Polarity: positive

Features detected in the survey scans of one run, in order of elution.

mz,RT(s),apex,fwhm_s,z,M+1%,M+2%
451.394,1065,1.1e2,15,-,-,-
630.589,1065,1.1e2,5,-,-,-
499.398,1065,1.1e2,4,-,-,-
466.422,1065,9.7e1,4,-,-,-
676.668,1065,9.5e1,5,-,-,-
492.445,1065,9.1e1,6,-,-,-
486.399,1065,8.3e1,4,-,-,-
474.389,1065,7.3e1,6,-,-,-
446.342,1065,7.3e1,5,-,-,-
647.621,1065,6.6e1,2,-,-,-
291.256,1065,5.6e1,19,-,-,-
354.285,1065,4.9e1,7,-,-,-
229.141,1065,4.9e1,8,-,-,-
493.443,1066,1.3e2,16,-,-,-
549.509,1066,1.2e2,9,-,-,-
547.488,1066,1.2e2,32,-,-,-
589.532,1066,1.2e2,4,-,-,-
545.477,1066,1.2e2,5,-,-,-
518.455,1066,1.1e2,19,-,-,-
407.336,1066,1.0e2,27,-,-,-
449.379,1066,1.0e2,3,-,-,-
380.331,1066,8.6e1,4,-,-,-
379.307,1066,8.0e1,5,-,-,-
525.518,1066,7.6e1,5,-,-,-
483.460,1066,7.6e1,5,-,-,-
471.369,1066,7.4e1,4,-,-,-
705.529,1066,7.3e1,6,-,-,-
371.282,1066,7.1e1,5,-,-,-
761.579,1066,5.6e1,13,-,-,-
427.392,1066,4.3e1,13,-,-,-
491.430,1066,1.2e2,2,-,-,-
582.587,1066,1.2e2,3,-,-,-
501.409,1066,1.0e2,20,-,-,-
431.333,1066,9.7e1,10,-,-,-
476.406,1066,8.3e1,10,-,-,-
368.306,1066,5.8e1,4,-,-,-
612.187,1066,4.3e1,3,-,-,-
599.518,1067,1.1e2,4,-,-,-
597.501,1067,1.1e2,3,-,-,-
421.351,1067,1.1e2,21,-,-,-
467.426,1067,1.1e2,8,-,-,-
453.409,1067,1.0e2,16,-,-,-
660.635,1067,9.8e1,3,-,-,-
422.359,1067,7.4e1,4,-,-,-
583.598,1067,5.7e1,4,-,-,-
336.299,1067,5.4e1,4,-,-,-
327.252,1067,3.8e1,5,-,-,-
682.603,1068,8.2e1,4,-,-,-
508.832,1068,1.2e2,2,-,-,-
644.609,1068,8.8e1,2,-,-,-
462.827,1068,8.8e1,3,-,-,-
447.793,1069,8.6e1,3,-,-,-
108.966,1069,7.5e1,2,-,-,-
751.513,1069,4.2e1,5,-,-,-
142.928,1070,9.0e1,3,-,-,-
137.967,1070,7.4e1,3,-,-,-
195.997,1070,6.2e1,6,-,-,-
178.994,1070,6.1e1,6,-,-,-
284.836,1071,1.1e2,3,-,-,-
148.935,1071,6.3e1,3,-,-,-
170.966,1071,7.0e1,3,-,-,-
163.995,1072,6.2e1,4,-,-,-
158.006,1072,1.2e2,5,-,-,-
300.895,1072,1.2e2,8,-,-,-
125.962,1072,8.9e1,7,-,-,-
421.789,1072,3.9e1,3,-,-,-
294.861,1073,1.2e2,5,-,-,-
130.010,1073,1.1e2,10,-,-,-
158.005,1073,1.1e2,19,-,-,-
277.863,1073,9.9e1,8,-,-,-
105.965,1073,6.7e1,9,-,-,-
102.014,1073,5.7e1,18,-,-,-
242.889,1073,3.5e1,3,-,-,-
171.995,1074,1.0e2,11,-,-,-
190.982,1074,9.6e1,9,-,-,-
305.879,1074,6.0e1,3,-,-,-
114.969,1074,1.0e2,6,-,-,-
156.974,1074,9.2e1,6,-,-,-
404.793,1074,6.1e1,5,-,-,-
112.962,1074,5.9e1,15,-,-,-
109.022,1074,4.3e1,12,-,-,-
275.887,1075,9.8e1,8,-,-,-
127.968,1075,3.6e1,10,-,-,-
254.860,1075,8.1e1,12,-,-,-
294.867,1075,8.0e1,5,-,-,-
110.522,1075,7.2e1,13,-,-,-
138.996,1075,6.2e1,11,-,-,-
199.991,1075,5.6e1,4,-,-,-
140.961,1075,5.2e1,4,-,-,-
297.883,1076,1.3e2,13,-,-,-
371.799,1076,4.2e1,5,-,-,-
408.790,1076,1.2e2,6,-,-,-
147.970,1076,1.0e2,15,-,-,-
453.783,1076,6.6e1,11,-,-,-
246.935,1076,3.2e1,4,-,-,-
153.952,1077,1.2e2,7,-,-,-
318.797,1077,4.1e1,4,-,-,-
597.650,1077,3.7e1,13,-,-,-
509.709,1077,3.4e1,4,-,-,-
131.974,1077,3.2e1,4,-,-,-
263.869,1077,5.9e1,5,-,-,-
276.895,1077,5.4e1,3,-,-,-
481.710,1077,3.3e1,6,-,-,-
256.873,1078,8.9e1,4,-,-,-
305.890,1078,4.9e1,7,-,-,-
301.890,1078,4.8e1,4,-,-,-
155.989,1078,6.8e1,5,-,-,-
406.799,1078,3.3e1,6,-,-,-
183.987,1079,6.0e1,9,-,-,-
200.998,1079,5.3e1,6,-,-,-
199.988,1079,4.1e1,5,-,-,-
494.804,1079,3.4e1,3,-,-,-
480.726,1079,6.8e1,8,-,-,-
277.867,1079,4.4e1,8,-,-,-
184.984,1080,6.1e1,7,-,-,-
176.978,1080,3.2e1,3,-,-,-
256.892,1081,5.5e1,5,-,-,-
180.992,1081,4.4e1,12,-,-,-
140.958,1081,5.1e1,11,-,-,-
276.899,1082,5.5e1,3,-,-,-
244.869,1082,5.0e1,10,-,-,-
153.001,1082,3.7e1,5,-,-,-
125.964,1082,3.7e1,10,-,-,-
143.044,1082,3.5e1,16,-,-,-
247.944,1082,5.9e1,3,-,-,-
285.895,1083,5.5e1,6,-,-,-
155.988,1083,5.3e1,3,-,-,-
244.874,1083,5.1e1,8,-,-,-
126.967,1083,4.9e1,9,-,-,-
131.932,1083,3.6e1,5,-,-,-
171.992,1084,5.3e1,2,-,-,-
509.720,1084,3.8e1,8,-,-,-
480.720,1084,5.8e1,6,-,-,-
481.725,1084,3.6e1,9,-,-,-
361.798,1084,3.5e1,4,-,-,-
143.963,1085,7.1e1,19,-,-,-
318.794,1085,7.0e1,11,-,-,-
299.895,1085,6.4e1,5,-,-,-
263.866,1085,6.0e1,14,-,-,-
247.946,1085,4.3e1,5,-,-,-
276.894,1086,4.4e1,8,-,-,-
156.967,1087,3.5e1,5,-,-,-
171.995,1088,4.5e1,4,-,-,-
153.954,1089,4.0e1,3,-,-,-
139.966,1090,8.6e1,17,-,-,-
303.891,1090,3.4e1,6,-,-,-
154.985,1093,9.2e1,4,-,-,-
263.871,1093,3.3e1,4,-,-,-
143.961,1097,5.9e1,40,-,-,-
363.791,1098,3.7e1,5,-,-,-
142.962,1099,6.7e1,24,-,-,-
145.932,1099,5.6e1,9,-,-,-
182.982,1099,6.7e1,4,-,-,-
287.885,1099,3.6e1,8,-,-,-
182.977,1102,5.2e1,5,-,-,-
149.955,1102,4.6e1,8,-,-,-
246.865,1103,6.6e1,14,-,-,-
182.975,1107,4.5e1,5,-,-,-
258.883,1108,5.8e1,3,-,-,-
139.965,1108,4.9e1,13,-,-,-
145.930,1109,3.8e1,4,-,-,-
146.936,1110,3.3e1,4,-,-,-
158.006,1112,4.9e1,10,-,-,-
130.966,1114,5.6e1,6,-,-,-
182.971,1114,4.3e1,9,-,-,-
258.884,1118,3.6e1,4,-,-,-
145.934,1118,6.0e1,11,-,-,-
146.939,1121,4.4e1,31,-,-,-
128.953,1122,4.6e1,4,1,16,-
186.961,1123,3.5e1,3,-,-,-
258.885,1126,3.4e1,5,-,-,-
186.956,1132,3.9e1,15,-,-,-
143.958,1134,4.6e1,9,-,-,-
130.965,1135,4.4e1,4,-,-,-
143.961,1139,4.7e1,21,-,-,-
145.930,1143,5.3e1,5,-,-,-
158.001,1146,3.2e1,5,-,-,-
145.932,1154,5.9e1,22,-,-,-
